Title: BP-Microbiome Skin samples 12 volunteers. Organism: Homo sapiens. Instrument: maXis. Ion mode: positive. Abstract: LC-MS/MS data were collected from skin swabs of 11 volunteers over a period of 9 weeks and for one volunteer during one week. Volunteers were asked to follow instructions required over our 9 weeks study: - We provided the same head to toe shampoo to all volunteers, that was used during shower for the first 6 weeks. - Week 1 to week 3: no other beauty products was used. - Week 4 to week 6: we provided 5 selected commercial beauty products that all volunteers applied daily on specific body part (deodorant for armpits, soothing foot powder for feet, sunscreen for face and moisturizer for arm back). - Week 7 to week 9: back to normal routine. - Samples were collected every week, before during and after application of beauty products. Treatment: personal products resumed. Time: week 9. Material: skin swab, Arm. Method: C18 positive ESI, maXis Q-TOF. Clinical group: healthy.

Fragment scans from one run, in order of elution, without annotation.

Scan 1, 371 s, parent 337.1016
111.0732[36]
125.0602[32]
160.9405[25]
175.1550[21]
275.2079[26]
292.2706[28]
295.2246[21]
308.2981[17]
315.1881[17]
319.1178[18]
319.2919[22]
332.2152[22]
335.2731[19]
337.1032[100]

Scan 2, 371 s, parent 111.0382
79.0143[65]
97.0106[61]
97.0282[100]
97.0948[18]
99.0122[16]

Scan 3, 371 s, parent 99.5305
88.0317[100]
98.0059[83]

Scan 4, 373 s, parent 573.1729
105.0660[15]
131.0868[14]
149.0261[12]
175.1127[17]
189.1113[12]
193.9174[17]
206.0866[14]
232.0716[13]
245.1365[13]
262.1130[12]
280.1035[14]
367.2506[13]
514.3586[17]
573.1703[100]

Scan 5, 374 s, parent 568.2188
101.0580[44]
111.1129[46]
127.0420[55]
135.0910[43]
149.0574[100]
164.9242[47]
193.0909[54]
209.1458[44]
279.1794[59]
284.1170[62]
341.1082[60]
385.1284[52]
451.8261[44]
531.3497[44]

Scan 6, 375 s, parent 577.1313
121.0269[33]
149.0287[34]
219.1437[38]
221.1465[41]
227.1414[36]
241.8235[33]
259.1379[37]
298.1588[37]
365.1429[59]
370.6719[40]
415.2152[39]
563.3727[34]
575.3290[36]
577.1343[100]

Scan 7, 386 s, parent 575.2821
123.0782[14]
193.1181[15]
215.0867[14]
228.8965[19]
363.2536[14]
367.2733[13]
371.1593[16]
427.0989[14]
455.3440[14]
456.3417[12]
471.3089[17]
547.1602[12]
555.5203[12]
575.2832[100]

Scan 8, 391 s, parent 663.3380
89.0587[15]
103.0564[11]
140.0693[12]
183.0347[15]
287.1512[11]
288.1796[11]
335.0985[11]
340.3813[14]
358.1836[15]
368.9292[14]
543.3795[21]
563.4097[13]
570.3691[12]
663.3344[100]

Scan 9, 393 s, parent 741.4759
163.1115[36]
221.1376[36]
239.1568[46]
245.1457[57]
257.2469[72]
349.1769[53]
371.2079[36]
393.3016[45]
546.9279[36]
556.0922[42]
644.4955[99]
645.4963[100]
665.4175[41]
667.0544[39]

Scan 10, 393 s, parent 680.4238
131.0731[64]
160.0764[49]
289.9130[50]
350.2513[55]
453.3316[57]
570.3397[56]
600.4633[68]
601.4653[100]
602.5091[59]
622.3544[47]
627.4381[52]
672.0749[53]
672.4512[50]
678.4578[50]

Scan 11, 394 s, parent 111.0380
78.9983[39]
97.0105[48]
97.0262[100]
99.0121[98]
99.9977[10]
101.0061[49]
101.0201[15]

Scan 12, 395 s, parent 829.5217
95.0837[27]
145.1254[41]
163.0785[34]
213.2191[37]
237.1781[27]
238.9571[39]
365.2381[35]
434.8785[29]
569.2627[31]
695.8179[28]
732.5397[100]
741.1968[39]
773.4229[27]
784.0074[29]

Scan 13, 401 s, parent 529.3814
89.0597[65]
133.0852[82]
134.0892[38]
169.1943[47]
177.1116[62]
313.7352[40]
316.2232[45]
389.2402[48]
428.8147[43]
437.7776[64]
520.8594[100]
521.3665[91]
523.8436[38]
529.3802[92]

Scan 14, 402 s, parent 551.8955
89.0568[77]
124.0795[63]
133.0850[53]
243.1612[73]
276.1554[67]
283.1766[59]
320.6789[56]
321.1205[49]
338.7548[55]
450.2773[56]
458.8020[67]
536.9788[52]
543.3814[51]
551.8930[100]

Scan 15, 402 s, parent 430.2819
80.0515[40]
115.0684[33]
119.0820[33]
151.0914[39]
210.0988[33]
221.1439[43]
229.0955[31]
245.1399[38]
255.2139[33]
257.2122[42]
281.2063[35]
295.0266[33]
333.3007[100]
412.3004[34]

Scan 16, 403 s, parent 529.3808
89.0598[61]
97.1046[64]
100.0792[60]
177.1123[60]
187.1482[59]
291.7304[60]
313.7501[64]
314.7506[58]
359.2213[67]
437.7856[70]
506.2756[57]
521.3726[90]
526.4284[70]
529.3845[100]

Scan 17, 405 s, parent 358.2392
95.0876[36]
97.0615[39]
123.1136[38]
137.1344[36]
163.0278[32]
163.0728[100]
165.0316[32]
185.0249[32]
215.1832[48]
228.0585[34]
229.1594[55]
284.1474[37]
327.3307[34]
342.2205[35]

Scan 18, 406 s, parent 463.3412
89.0595[91]
123.0827[57]
133.0872[85]
139.1133[50]
166.0938[55]
177.1190[56]
221.1416[63]
362.2279[100]
362.7198[60]
454.8231[51]
455.8219[54]
456.3294[53]
457.8113[52]
463.3365[98]

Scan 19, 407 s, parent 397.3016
85.1019[53]
97.0615[100]
133.0856[54]
137.1297[53]
166.0884[56]
177.1179[47]
213.2251[60]
295.6927[47]
301.2668[42]
307.6841[47]
329.2506[42]
388.7887[44]
391.2625[43]
391.7699[54]

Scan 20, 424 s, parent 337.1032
82.9426[38]
130.9959[41]
151.0995[56]
177.1100[33]
193.1543[31]
221.0374[35]
259.8652[27]
297.3530[33]
300.2602[36]
306.9767[42]
309.1784[44]
313.1445[34]
335.3314[36]
337.1041[100]

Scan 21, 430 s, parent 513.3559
95.0838[37]
135.0010[40]
175.0945[37]
184.8681[34]
243.1456[38]
317.7343[41]
355.1761[34]
397.1989[36]
397.2835[47]
399.2141[34]
399.2816[34]
458.1787[34]
511.3608[34]
513.3521[100]

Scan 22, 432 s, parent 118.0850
115.0491[16]
118.0852[100]

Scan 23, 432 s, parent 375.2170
105.0946[23]
151.0766[20]
195.1208[20]
210.1909[16]
233.1633[18]
288.9257[23]
295.2625[100]
296.2628[25]
296.3049[27]
337.0918[17]
350.1437[14]
355.2323[16]
373.2334[17]
373.2641[15]

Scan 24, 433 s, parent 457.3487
98.0668[31]
136.0725[34]
141.1157[34]
203.0982[29]
223.1287[36]
260.1823[45]
272.8745[33]
279.2459[29]
288.1287[40]
306.1411[29]
378.3509[33]
406.3474[29]
455.3417[31]
457.3469[100]

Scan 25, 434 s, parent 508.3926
89.0633[45]
111.0794[53]
121.1036[44]
177.1151[47]
180.0667[45]
189.1650[44]
227.2395[49]
229.2006[53]
255.2307[100]
327.2007[60]
363.3410[58]
493.3718[46]
497.8522[54]
498.5134[50]

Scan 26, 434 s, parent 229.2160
85.0633[18]
85.0983[18]
89.0578[22]
93.0688[19]
103.0721[21]
117.0890[26]
131.1073[18]
139.0522[21]
143.0161[19]
153.1680[21]
174.9734[24]
191.1755[25]
192.8476[26]
229.2132[100]

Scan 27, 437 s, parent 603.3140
122.1056[20]
193.1931[14]
246.9360[15]
322.0759[15]
323.3151[21]
347.2596[18]
391.1526[14]
399.2064[19]
415.1592[17]
431.3501[17]
494.3062[15]
565.4233[14]
601.3786[14]
603.3130[100]

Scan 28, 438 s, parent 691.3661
138.1351[11]
243.1272[9]
281.0997[9]
309.1961[10]
342.2398[8]
467.9626[11]
571.4059[15]
572.4172[13]
587.3995[9]
590.4310[15]
592.4470[9]
597.3636[9]
669.2653[8]
691.3691[100]

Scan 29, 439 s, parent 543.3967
108.0869[38]
133.0826[100]
154.1118[39]
175.1496[39]
177.1127[36]
186.1270[35]
271.1172[42]
288.2030[43]
379.9225[35]
393.7435[36]
436.7711[35]
535.3928[34]
535.8922[36]
540.4599[37]

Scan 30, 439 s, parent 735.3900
189.0458[23]
201.0889[22]
249.1901[19]
298.1967[23]
381.2023[19]
513.3765[23]
527.3205[24]
615.4434[31]
635.4489[19]
642.0328[24]
645.3466[19]
646.9080[23]
655.4946[27]
735.3899[100]
